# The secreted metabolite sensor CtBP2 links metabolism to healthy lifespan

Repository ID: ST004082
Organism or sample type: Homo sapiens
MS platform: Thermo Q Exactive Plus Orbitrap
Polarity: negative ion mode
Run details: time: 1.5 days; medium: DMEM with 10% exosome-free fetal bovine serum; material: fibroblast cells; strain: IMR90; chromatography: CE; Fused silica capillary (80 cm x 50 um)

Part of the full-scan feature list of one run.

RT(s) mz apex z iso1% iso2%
779 96.969 8.3e5 - - -
779 302.964 5.1e5 1 10 9
779 150.978 4.3e5 2 12 -
781 96.969 8.9e5 - - -
782 96.969 9.5e5 - - -
782 78.959 6.3e5 - - -
783 78.959 5.9e5 - - -
784 78.959 5.5e5 - - -
785 96.970 9.5e5 - - -
788 96.969 9.0e5 - - -
788 78.959 5.8e5 - - -
789 96.970 9.0e5 - - -
794 78.959 5.9e5 1 0 -
795 96.969 9.2e5 - - -
797 78.959 5.8e5 - - -
798 96.970 8.7e5 - - -
800 96.970 8.5e5 - - -
802 78.959 5.8e5 - - -
803 78.959 5.9e5 - - -
805 96.970 9.1e5 - - -
811 78.959 6.1e5 - - -
812 96.970 9.8e5 - - -
813 78.959 6.2e5 - - -
814 78.959 5.9e5 - - -
816 96.969 9.5e5 - - -
818 96.970 9.6e5 - - -
818 78.959 6.1e5 - - -
821 96.970 9.2e5 - - -
821 78.959 5.9e5 - - -
822 78.959 5.9e5 - - -
822 96.970 9.3e5 - - -
825 78.959 5.6e5 - - -
827 96.970 9.3e5 - - -
828 96.970 9.7e5 - - -
828 78.959 5.9e5 - - -
834 96.970 8.0e5 - - -
834 78.959 5.5e5 - - -
836 96.970 9.8e5 - - -
839 78.959 6.7e5 - - -
840 96.969 1.0e6 - - -
842 78.959 6.5e5 - - -
843 78.959 6.2e5 - - -
844 96.969 9.7e5 - - -
847 96.970 9.1e5 - - -
850 78.959 5.6e5 - - -
852 78.959 5.4e5 - - -
853 96.970 9.5e5 - - -
853 78.959 6.0e5 - - -
855 78.959 5.8e5 - - -
856 78.959 5.8e5 - - -
856 96.970 9.0e5 - - -
857 96.970 9.3e5 - - -
858 78.959 5.6e5 - - -
862 96.969 9.5e5 - - -
863 78.959 5.9e5 - - -
866 96.970 1.1e6 - - -
866 78.959 7.7e5 - - -
867 78.959 7.6e5 - - -
868 96.969 1.3e6 - - -
869 96.970 1.3e6 - - -
870 96.969 1.4e6 - - -
870 78.959 8.9e5 1 0 1
870 194.946 4.9e5 - - -
871 96.969 1.4e6 - - -
871 78.959 9.0e5 1 0 -
872 96.969 1.3e6 - - -
873 96.969 1.2e6 - - -
875 78.959 6.6e5 - - -
877 78.959 5.8e5 - - -
881 78.959 6.1e5 - - -
882 96.970 9.7e5 - - -
882 78.959 6.2e5 - - -
885 96.970 9.2e5 - - -
885 78.959 6.0e5 - - -
887 96.970 9.8e5 - - -
887 78.959 6.3e5 - - -
889 78.959 6.2e5 - - -
890 96.970 9.2e5 - - -
893 96.970 1.0e6 - - -
895 96.970 9.6e5 - - -
896 78.959 6.1e5 - - -
898 78.959 5.8e5 - - -
900 96.969 9.8e5 - - -
901 96.970 9.9e5 - - -
903 78.959 6.3e5 - - -
905 96.969 1.0e6 - - -
905 78.959 6.6e5 - - -
907 96.970 9.1e5 - - -
911 78.959 6.0e5 - - -
913 96.970 1.0e6 - - -
913 78.959 6.3e5 - - -
918 78.959 6.0e5 - - -
920 96.970 1.0e6 - - -
920 78.959 6.1e5 - - -
924 96.970 9.1e5 - - -
926 96.970 9.4e5 - - -
926 78.959 6.1e5 - - -
928 96.970 9.8e5 - - -
931 78.959 6.0e5 - - -
932 96.970 9.8e5 - - -
